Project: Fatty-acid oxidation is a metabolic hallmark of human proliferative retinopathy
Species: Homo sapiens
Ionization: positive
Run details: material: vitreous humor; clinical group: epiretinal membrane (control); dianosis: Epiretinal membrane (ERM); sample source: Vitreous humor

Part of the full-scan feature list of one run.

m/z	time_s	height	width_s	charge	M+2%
246.134	112	1.6e5	5	-	-
185.154	112	1.6e5	12	-	-
288.217	112	1.4e5	4	-	-
112.084	112	1.4e5	7	-	-
316.212	112	1.2e5	8	-	-
277.144	112	1.2e5	5	-	-
492.280	112	1.0e5	12	-	-
450.233	112	9.9e4	6	-	-
344.171	112	9.6e4	3	-	-
285.094	112	8.4e5	9	-	-
87.044	112	7.5e5	4	-	-
205.144	112	5.8e5	3	-	-
85.076	112	5.8e5	3	-	-
392.228	112	4.7e5	6	-	-
223.169	112	4.5e5	7	-	-
239.164	112	4.1e5	7	-	-
271.154	112	3.6e5	6	-	-
179.143	112	3.6e5	9	-	-
153.127	112	3.2e5	9	-	-
217.159	112	3.1e5	6	-	-
311.185	112	3.0e5	8	-	-
285.170	112	2.9e5	8	-	-
205.159	112	2.8e5	5	-	-
281.175	112	2.7e5	9	-	-
140.011	112	2.6e5	3	-	-
360.202	112	2.6e5	7	-	-
336.202	112	2.5e5	4	-	-
291.196	112	2.2e5	7	-	-
346.186	112	2.1e5	7	-	-
434.239	112	2.1e5	6	-	-
141.055	112	2.1e5	7	-	-
285.133	112	2.0e5	5	-	-
380.228	112	1.9e5	5	-	-
359.206	112	1.9e5	6	-	-
330.191	112	1.9e5	5	-	-
157.122	112	1.9e5	8	-	-
357.191	112	1.8e5	6	-	-
293.175	112	1.8e5	13	-	-
235.133	112	1.8e5	8	-	-
258.170	112	1.8e5	4	-	-
525.197	112	1.7e5	3	-	-
306.191	112	1.7e5	5	-	-
315.144	112	1.6e5	6	-	-
351.217	112	1.5e5	9	-	-
82.989	112	1.4e5	3	-	-
358.222	112	1.4e5	7	-	-
258.134	112	1.4e5	6	-	-
256.154	112	1.2e5	4	-	-
147.080	112	1.1e5	5	-	-
329.196	112	1.1e5	10	-	-
397.222	112	1.1e5	6	-	-
390.249	112	1.1e5	6	-	-
231.138	112	1.1e5	8	-	-
154.094	112	1.0e5	5	-	-
383.207	112	9.9e4	4	-	-
462.270	112	9.7e4	4	-	-
273.170	112	9.3e4	3	-	-
462.234	112	9.2e4	4	-	-
126.100	112	9.2e4	5	-	-
261.185	112	9.2e4	6	-	-
247.169	112	9.0e4	8	-	-
116.079	112	8.3e4	6	-	-
508.276	112	8.0e4	3	-	-
211.133	113	7.8e5	6	1	-
171.102	113	7.6e5	10	-	-
332.170	113	5.3e5	4	-	-
276.144	113	5.2e5	3	-	-
213.149	113	4.6e5	5	-	-
255.159	113	3.5e5	8	-	-
374.217	113	3.3e5	6	-	-
344.243	113	3.2e5	4	-	-
241.107	113	3.1e5	3	-	-
295.191	113	2.7e5	9	-	-
261.243	113	2.6e5	3	-	-
189.148	113	2.6e5	3	-	-
205.122	113	2.6e5	8	-	-
113.096	113	2.5e5	15	-	-
302.160	113	2.5e5	6	-	-
219.138	113	2.2e5	8	-	-
327.180	113	2.1e5	6	-	-
288.144	113	2.0e5	5	-	-
306.155	113	2.0e5	3	-	-
404.228	113	2.0e5	6	-	-
189.127	113	1.9e5	7	-	-
360.238	113	1.9e5	7	-	-
199.133	113	1.9e5	13	-	-
95.049	113	1.8e5	7	-	-
263.164	113	1.6e5	8	-	-
362.181	113	1.6e5	5	-	-
159.065	113	1.6e5	5	-	-
309.170	113	1.5e5	7	-	-
406.207	113	1.5e5	9	-	-
230.175	113	1.4e5	2	-	-
350.181	113	1.4e5	7	-	-
287.149	113	1.4e5	6	-	-
276.181	113	1.4e5	8	-	-
420.259	113	1.3e5	9	-	-
236.173	113	1.3e5	10	-	-
374.181	113	1.3e5	4	-	-
292.176	113	1.3e5	4	-	-
344.207	113	1.2e5	7	-	-
394.207	113	1.1e5	6	-	-
385.222	113	1.0e5	7	-	-
372.202	113	9.1e4	5	-	-
434.275	113	8.6e4	5	-	-
225.148	113	5.2e5	7	-	-
165.127	113	3.4e5	9	-	-
320.170	113	3.1e5	5	-	-
316.176	113	3.0e5	7	-	-
244.154	113	2.7e5	4	-	-
153.055	113	2.1e5	6	-	-
262.165	113	2.0e5	4	-	-
290.196	113	1.4e5	4	-	-
172.133	113	1.4e5	3	-	-
259.154	113	1.4e5	5	-	-
348.165	113	1.3e5	5	-	-
229.143	114	3.4e5	6	-	-
133.065	114	3.3e5	8	-	-
274.129	114	2.4e5	4	-	-
353.232	114	2.0e5	8	-	-
464.249	114	1.5e5	9	-	-
420.223	114	1.5e5	6	-	-
446.275	114	9.9e4	2	-	-
272.149	114	4.1e5	4	-	-
107.070	114	3.1e5	10	-	-
429.227	114	2.1e5	3	-	-
89.071	114	1.7e5	4	-	-
267.123	114	1.6e5	6	-	-
218.139	114	1.3e5	3	-	-
352.196	114	1.2e5	2	-	-
215.089	114	8.5e4	3	-	-
239.128	115	6.9e5	9	1	-
446.254	115	2.5e5	4	-	-
173.096	115	2.0e5	3	-	-
176.107	115	1.4e5	4	-	-
208.141	115	1.1e5	5	-	-
115.054	115	1.1e5	4	-	-
130.159	115	9.4e4	4	-	-
91.054	115	3.3e5	4	-	-
289.274	115	2.0e5	4	-	-
414.984	115	1.9e5	4	-	-
414.256	115	1.8e5	4	-	-
246.170	115	1.8e5	5	-	-
108.058	115	1.2e5	3	-	-
415.436	115	9.6e4	3	-	-
129.055	116	8.2e5	5	-	-
103.801	116	8.0e5	4	-	-
279.123	116	5.6e5	4	-	-
416.226	116	3.6e5	4	-	-
416.174	116	2.7e5	4	-	-
104.052	116	2.4e5	4	-	-
488.300	116	2.1e5	5	-	-
459.248	116	1.8e5	4	-	-
145.049	116	1.8e5	7	-	-
85.028	116	1.8e5	8	-	-
514.316	116	1.6e5	6	-	-
81.033	116	1.3e5	3	-	-
105.034	116	1.2e5	4	-	-
414.248	116	1.1e5	3	-	-
277.107	117	5.0e5	5	-	-
127.039	117	5.0e5	4	-	-
340.357	117	4.6e5	3	-	-
263.128	117	4.0e5	5	-	-
117.070	117	3.5e5	5	-	-
376.233	117	2.5e5	12	-	-
186.185	117	2.1e5	6	-	-
203.107	117	1.9e5	6	-	-
460.253	117	1.6e5	7	-	-
375.201	117	1.5e5	5	-	-
116.107	117	1.1e5	5	-	-
415.442	117	8.2e4	4	-	-
254.211	117	5.2e5	5	-	-
450.270	117	3.7e5	5	-	-
145.101	117	2.6e5	3	-	-
275.258	117	2.3e5	3	-	-
321.315	117	2.0e5	3	-	-
160.023	117	1.7e5	10	-	-
300.202	117	1.4e5	8	-	-
204.123	117	1.4e5	4	-	-
215.089	117	7.7e4	5	-	-
227.164	118	6.3e5	4	1	-
260.149	118	4.8e5	7	-	-
256.227	118	3.5e5	5	-	-
320.207	118	3.4e5	4	-	-
190.123	118	3.1e5	6	-	-
278.160	118	3.0e5	6	-	-
245.175	118	3.0e5	3	-	-
128.107	118	3.0e5	4	-	-
170.154	118	2.7e5	4	-	-
368.316	118	2.2e5	7	-	-
367.202	118	1.6e5	2	-	-
164.107	118	1.0e5	3	-	-
175.148	118	8.6e5	4	-	-
163.148	118	8.1e5	4	-	-
237.185	118	8.0e5	5	1	-
181.159	118	6.3e5	4	-	-
273.133	118	3.5e5	5	-	-
224.165	118	3.3e5	4	-	-
299.149	118	3.3e5	10	-	-
242.175	118	3.2e5	4	-	-
